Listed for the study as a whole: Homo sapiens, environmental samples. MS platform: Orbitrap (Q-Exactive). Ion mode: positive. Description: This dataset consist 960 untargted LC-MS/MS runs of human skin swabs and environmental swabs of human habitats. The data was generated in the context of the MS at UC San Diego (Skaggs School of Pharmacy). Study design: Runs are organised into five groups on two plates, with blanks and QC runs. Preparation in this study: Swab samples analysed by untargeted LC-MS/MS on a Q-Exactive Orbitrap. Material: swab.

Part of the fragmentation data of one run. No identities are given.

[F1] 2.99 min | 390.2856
mz 149.0233 intens 100.0
mz 167.0338 intens 12.4
mz 309.2053 intens 6.6
mz 125.0963 intens 4.8
mz 150.0267 intens 4.7
mz 291.1948 intens 4.4
mz 99.0445 intens 4.1
mz 120.0810 intens 4.0
mz 107.0859 intens 3.4
mz 327.2161 intens 3.2
mz 86.0969 intens 3.2
mz 143.1068 intens 3.1
mz 109.0649 intens 3.0
mz 123.0806 intens 2.7
mz 127.0754 intens 2.7
mz 233.1659 intens 2.6
mz 209.1535 intens 2.6
mz 85.0653 intens 2.5
mz 163.1118 intens 2.1
mz 95.0496 intens 2.1
mz 121.1013 intens 2.0

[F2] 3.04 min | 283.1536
mz 283.1511 intens 100.0
mz 265.1431 intens 83.3
mz 223.1327 intens 63.6
mz 99.0444 intens 60.4
mz 247.1326 intens 47.8
mz 163.1116 intens 38.2
mz 205.1225 intens 36.6
mz 101.0600 intens 32.7
mz 95.0860 intens 30.6
mz 109.0651 intens 28.4
mz 81.0705 intens 27.3
mz 95.0495 intens 26.5
mz 137.0960 intens 25.5
mz 253.1075 intens 23.0
mz 261.0421 intens 22.1
mz 121.0289 intens 21.9
mz 93.0703 intens 21.4
mz 266.1470 intens 20.7
mz 123.0804 intens 19.8
mz 227.1278 intens 19.5
mz 97.0652 intens 19.4
mz 111.0807 intens 18.8

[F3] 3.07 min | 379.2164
mz 379.2141 intens 100.0
mz 99.0444 intens 5.0
mz 107.0857 intens 4.9
mz 125.0962 intens 4.4
mz 109.0651 intens 3.9
mz 362.1961 intens 3.5
mz 93.0702 intens 3.3
mz 123.0804 intens 3.2
mz 95.0498 intens 3.0
mz 123.0425 intens 2.9
mz 85.0654 intens 2.9
mz 121.1016 intens 2.8
mz 209.1166 intens 2.8
mz 111.0816 intens 2.8
mz 95.0868 intens 2.7
mz 321.1728 intens 2.7
mz 319.1930 intens 2.7
mz 336.2200 intens 2.6
mz 125.0611 intens 2.6
mz 165.0927 intens 2.5
mz 97.0661 intens 2.4
mz 363.1851 intens 2.4

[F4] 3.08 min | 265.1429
mz 265.1418 intens 100.0
mz 99.0445 intens 45.8
mz 109.0651 intens 34.9
mz 249.1114 intens 31.0
mz 123.0805 intens 29.8
mz 95.0497 intens 29.6
mz 249.1519 intens 29.5
mz 107.0858 intens 26.9
mz 95.0859 intens 26.8
mz 149.0962 intens 25.3
mz 209.1175 intens 24.2
mz 81.0705 intens 23.7
mz 121.0648 intens 23.5
mz 119.0860 intens 23.3
mz 161.0962 intens 21.9
mz 231.1378 intens 21.9
mz 121.1015 intens 21.0
mz 205.1226 intens 20.7
mz 167.1065 intens 20.2
mz 93.0704 intens 19.8
mz 111.0808 intens 19.8
mz 247.1368 intens 19.6

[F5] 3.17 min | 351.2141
mz 99.0445 intens 100.0
mz 333.2109 intens 92.3
mz 109.0651 intens 61.1
mz 293.1772 intens 60.7
mz 123.0806 intens 60.3
mz 93.0703 intens 53.4
mz 107.0859 intens 52.9
mz 125.0977 intens 52.0
mz 149.0980 intens 50.6
mz 153.0909 intens 48.4
mz 81.0705 intens 45.1
mz 95.0859 intens 44.4
mz 95.0496 intens 40.7
mz 167.1088 intens 39.0
mz 147.1168 intens 38.9
mz 133.1030 intens 38.0
mz 195.1013 intens 38.0
mz 165.0911 intens 36.9
mz 335.1841 intens 36.8
mz 135.0822 intens 35.7
mz 119.0857 intens 35.7
mz 137.0961 intens 35.0

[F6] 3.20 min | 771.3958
mz 397.1944 intens 100.0
mz 257.0741 intens 49.2
mz 242.1747 intens 29.9
mz 398.1974 intens 25.8
mz 264.1568 intens 14.3
mz 239.0677 intens 7.7
mz 81.0341 intens 6.8
mz 258.0775 intens 5.9
mz 79.0556 intens 4.8
mz 95.0507 intens 4.5
mz 83.0505 intens 3.8
mz 91.0556 intens 3.7
mz 243.1828 intens 3.6
mz 397.1220 intens 3.5
mz 105.0713 intens 3.4
mz 397.1471 intens 3.3
mz 93.0712 intens 3.2
mz 131.0867 intens 3.1
mz 257.0496 intens 2.8

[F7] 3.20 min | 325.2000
mz 325.2038 intens 100.0
mz 99.0445 intens 55.3
mz 76.0400 intens 53.6
mz 95.0860 intens 52.4
mz 251.1617 intens 50.7
mz 93.0713 intens 38.5
mz 137.0596 intens 37.6
mz 125.0961 intens 36.8
mz 81.0705 intens 36.4
mz 107.0859 intens 35.4
mz 181.0521 intens 35.0
mz 123.0807 intens 34.0
mz 109.0664 intens 32.7
mz 163.0752 intens 32.5
mz 109.1015 intens 32.5
mz 121.1015 intens 32.0
mz 119.0858 intens 28.7
mz 111.0808 intens 28.6
mz 133.1012 intens 28.5
mz 251.2003 intens 27.1
mz 97.0652 intens 26.5
mz 137.0961 intens 25.9

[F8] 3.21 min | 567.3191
mz 567.3128 intens 100.0
mz 184.0733 intens 54.9
mz 140.0683 intens 19.7
mz 181.0521 intens 9.6
mz 167.0724 intens 7.3
mz 137.0613 intens 7.0
mz 251.1295 intens 6.8
mz 549.3149 intens 6.7
mz 104.1085 intens 6.7
mz 86.0978 intens 6.3
mz 165.0927 intens 6.1
mz 551.3268 intens 5.7
mz 221.0475 intens 5.3
mz 451.2768 intens 5.1
mz 351.1827 intens 4.9
mz 207.1029 intens 4.9
mz 550.3186 intens 4.7
mz 309.1728 intens 4.7
mz 409.2279 intens 4.3
mz 265.1435 intens 3.6
mz 179.0710 intens 2.5
mz 153.0558 intens 2.5

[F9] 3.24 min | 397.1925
mz 257.0742 intens 100.0
mz 397.1913 intens 89.5
mz 264.1566 intens 23.2
mz 239.0636 intens 22.4
mz 242.1749 intens 16.4
mz 258.0775 intens 9.7
mz 209.1173 intens 5.2
mz 107.0858 intens 4.8
mz 125.0963 intens 4.7
mz 123.0421 intens 4.6
mz 109.0653 intens 4.2
mz 181.0490 intens 4.1
mz 99.0443 intens 4.0
mz 265.1625 intens 3.6
mz 211.0692 intens 3.6
mz 95.0860 intens 3.5
mz 107.0497 intens 3.5
mz 111.0809 intens 3.4
mz 95.0498 intens 3.3
mz 109.1013 intens 3.2
mz 123.0806 intens 3.1
mz 93.0704 intens 3.0

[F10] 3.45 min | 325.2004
mz 95.0859 intens 100.0
mz 76.0399 intens 90.6
mz 81.0704 intens 89.0
mz 325.2039 intens 83.3
mz 107.0859 intens 83.0
mz 183.1015 intens 79.2
mz 123.0806 intens 64.4
mz 93.0703 intens 60.7
mz 267.1591 intens 60.1
mz 109.1015 intens 59.9
mz 121.1012 intens 59.1
mz 125.0963 intens 58.1
mz 99.0444 intens 57.7
mz 119.0871 intens 57.1
mz 251.1999 intens 56.6
mz 109.0650 intens 52.6
mz 145.1030 intens 52.4
mz 273.1527 intens 48.9
mz 137.0596 intens 48.9
mz 133.1013 intens 48.8
mz 83.0497 intens 48.7
mz 111.0807 intens 48.2

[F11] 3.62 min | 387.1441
mz 387.1497 intens 100.0
mz 167.0703 intens 55.8
mz 137.0597 intens 48.4
mz 125.0962 intens 36.3
mz 143.0702 intens 36.0
mz 284.2583 intens 34.0
mz 337.1070 intens 27.9
mz 209.1169 intens 25.6
mz 191.0700 intens 25.4
mz 309.1107 intens 22.1
mz 81.0705 intens 20.0
mz 107.0858 intens 19.6
mz 97.1017 intens 18.8
mz 339.1223 intens 18.3
mz 99.0444 intens 18.1
mz 351.2222 intens 18.1
mz 97.0651 intens 17.5
mz 167.1090 intens 17.4
mz 189.1148 intens 17.0
mz 357.1320 intens 16.6
mz 305.0863 intens 16.6
mz 93.0714 intens 16.4

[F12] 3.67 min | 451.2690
mz 451.2675 intens 100.0
mz 335.1825 intens 45.7
mz 393.2243 intens 16.8
mz 309.1668 intens 11.7
mz 336.1859 intens 10.7
mz 251.1251 intens 9.7
mz 433.2579 intens 6.3
mz 377.1931 intens 6.1
mz 394.2286 intens 4.2
mz 349.1977 intens 3.3
mz 291.1561 intens 2.9
mz 310.1699 intens 2.4
mz 125.0964 intens 2.2
mz 99.0431 intens 2.1
mz 165.0894 intens 2.0
mz 137.0595 intens 1.9
mz 434.2619 intens 1.8
mz 107.0845 intens 1.8
mz 378.1992 intens 1.8
mz 252.1295 intens 1.7
mz 375.2135 intens 1.7
mz 151.0735 intens 1.6
